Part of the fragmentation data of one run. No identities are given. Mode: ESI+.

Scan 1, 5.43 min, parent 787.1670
Peak m/z	rel_int (%)
102.0589	19
110.0727	71
120.0803	23
129.1003	100
130.0636	50
132.0800	28
136.0772	21
141.0652	21
141.1005	18
145.0993	24
155.1148	22
159.0923	88
169.0921	19
171.1090	22
183.1172	25
185.0905	19
185.1630	25
186.1239	27
187.0744	22
201.1256	23
213.1598	19
227.1006	41
229.1140	18
240.1295	24
244.1275	22
251.1244	19
314.1529	20
315.1319	33
344.1415	19
381.7234	20
442.2384	19
458.1938	21
573.9689	22
619.1185	18
712.4039	20
724.3669	19

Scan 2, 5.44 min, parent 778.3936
Peak m/z	rel_int (%)
101.0676	42
104.0538	31
110.0718	41
120.0816	34
129.1023	100
136.0769	23
143.1161	27
153.1017	25
166.0609	22
169.1335	25
171.1104	50
175.0789	26
181.0942	57
186.1200	33
187.0699	29
187.1418	27
209.1024	41
212.1014	43
216.0968	29
237.1222	27
240.1340	26
243.1392	26
244.0911	24
247.1402	27
260.1053	72
286.1360	28
300.1156	22
304.1078	23
343.1964	22
357.1758	42
514.2475	22
526.9901	23
619.3313	26
661.4002	29
661.9116	25
726.9333	27

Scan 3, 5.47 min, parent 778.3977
Peak m/z	rel_int (%)
110.0713	41
120.0797	79
129.1027	100
130.0641	64
136.0762	60
143.1193	41
149.0753	27
159.0928	41
182.0992	23
183.1462	29
185.0951	24
185.1667	24
186.1205	26
203.0631	24
209.0998	40
209.1278	27
213.0943	24
213.1599	25
215.1349	27
223.1541	27
229.1207	23
240.1328	24
258.1053	39
260.1046	43
272.1443	24
287.1443	23
303.0966	26
308.1641	32
315.1886	26
316.1450	26
337.1471	24
373.1877	31
439.2346	25
458.2733	46
596.3294	24
620.3281	24

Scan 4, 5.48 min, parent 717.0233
Peak m/z	rel_int (%)
110.0709	64
120.0801	49
122.0715	22
126.0544	27
129.1016	100
136.0735	46
156.0772	38
157.0981	46
171.1112	56
185.1611	35
186.1252	26
187.1421	33
197.1299	23
206.0876	22
209.1056	31
212.0993	29
215.1400	25
223.1533	23
235.1143	30
242.1468	25
243.0819	24
243.1322	37
258.1095	31
260.1069	45
261.1121	35
286.1396	35
287.1375	27
300.1187	44
340.2071	26
371.1929	28
373.1816	28
421.1679	25
430.2561	24
501.3058	27
622.2968	23
679.3233	22

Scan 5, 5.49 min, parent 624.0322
Peak m/z	rel_int (%)
477.9877	5
540.0046	13
558.0145	4
622.0289	100

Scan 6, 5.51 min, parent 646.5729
Peak m/z	rel_int (%)
102.0551	26
110.0711	63
120.0803	73
129.0660	13
129.1011	31
130.0861	20
136.0754	100
137.0786	18
147.1121	27
173.0920	15
181.1011	14
199.1063	14
201.0845	24
207.1115	19
209.1030	36
230.1483	21
248.1125	19
248.1595	48
266.1248	44
282.1440	19
337.1577	21
337.1960	47
349.2059	21
365.1908	29
379.1844	14
395.1672	16
408.2311	13
428.2486	16
436.2261	29
446.2574	80
447.2628	17
470.2679	13
493.2499	19
523.2249	20
594.2949	14
622.2903	32

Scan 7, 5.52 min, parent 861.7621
Peak m/z	rel_int (%)
110.0705	100
120.0814	47
129.1023	34
130.0859	14
147.1124	30
155.0919	15
157.0964	16
164.1160	19
181.1046	17
183.1117	13
209.1020	51
230.1511	18
238.1349	13
247.1055	21
248.1586	40
266.1218	19
284.1315	13
287.1779	13
337.1654	15
337.1963	80
349.2102	19
365.1906	42
387.1616	14
408.2337	23
428.2476	14
436.2285	55
437.2246	17
446.2607	71
447.2595	19
614.8257	16
706.8259	16
786.0612	13
786.3894	17
810.0757	13
855.7468	15
861.7648	33

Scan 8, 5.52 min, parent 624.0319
Peak m/z	rel_int (%)
540.0040	11
622.0289	100

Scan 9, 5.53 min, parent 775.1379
Peak m/z	rel_int (%)
110.0708	17
115.0876	18
120.0803	41
129.1024	34
130.0643	13
136.0748	32
143.0814	10
143.1208	11
147.1117	13
159.0907	100
169.1321	8
171.1142	10
185.1286	9
185.1640	12
186.1204	11
209.1012	9
230.1237	9
231.0830	9
248.1580	30
258.1117	9
265.1156	8
276.1044	8
282.1458	16
329.1530	8
349.2041	13
355.1797	13
372.2039	10
428.2482	8
440.2353	9
446.2602	22
495.2581	9
565.7810	8
593.3197	11
594.3221	11
621.3455	9
734.3466	9

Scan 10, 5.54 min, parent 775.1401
Peak m/z	rel_int (%)
110.0716	23
120.0798	16
129.1026	30
130.0639	12
132.0819	9
136.0752	37
137.0766	9
143.0817	15
147.1124	13
158.0606	11
159.0908	100
160.0931	10
170.0582	14
181.0982	16
186.1219	22
195.0846	10
201.1221	11
209.1012	15
230.1513	10
237.1205	12
248.1592	41
256.1609	8
257.1694	9
266.1252	9
282.1437	14
337.1614	8
386.1774	11
413.2452	9
439.7339	9
440.2297	8
442.2471	8
446.2560	22
493.2949	10
568.2789	11
568.7978	9
593.3257	8

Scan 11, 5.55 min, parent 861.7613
Peak m/z	rel_int (%)
102.0557	24
110.0705	72
120.0795	25
121.0874	24
147.1133	43
157.0937	24
166.0840	20
171.1139	26
181.0985	34
192.0812	29
209.1009	65
230.1483	35
238.1306	24
240.1299	24
248.1586	50
258.1058	37
298.1413	30
308.1805	26
318.1628	22
337.1613	22
365.1932	50
369.6989	27
397.2175	29
408.2377	23
436.2318	69
446.2563	100
475.2847	21
530.2532	22
594.2894	20
607.2219	23
622.0341	25
622.2999	20
680.3577	27
785.3738	24
829.0760	20
861.7573	24

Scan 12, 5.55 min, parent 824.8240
Peak m/z	rel_int (%)
110.0709	12
120.0809	88
121.0845	13
129.1013	26
141.1018	8
157.0958	10
169.0948	8
171.1128	32
185.0938	26
185.1642	57
186.1683	8
195.0766	10
199.1062	46
201.0851	8
201.1204	14
203.1046	9
213.1599	42
221.1121	34
244.1255	16
256.1345	13
266.1238	12
282.1435	21
284.1236	15
300.1535	34
300.1899	14
301.1566	8
318.1646	100
319.1651	14
337.1951	8
371.1557	9
399.2448	8
412.2143	14
427.7353	11
465.2315	9
499.2612	9
550.3102	7

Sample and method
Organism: Homo sapiens
Instrument: maXis
Material: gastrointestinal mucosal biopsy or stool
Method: aqueous extract, maXis
Data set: Human dataset
Repository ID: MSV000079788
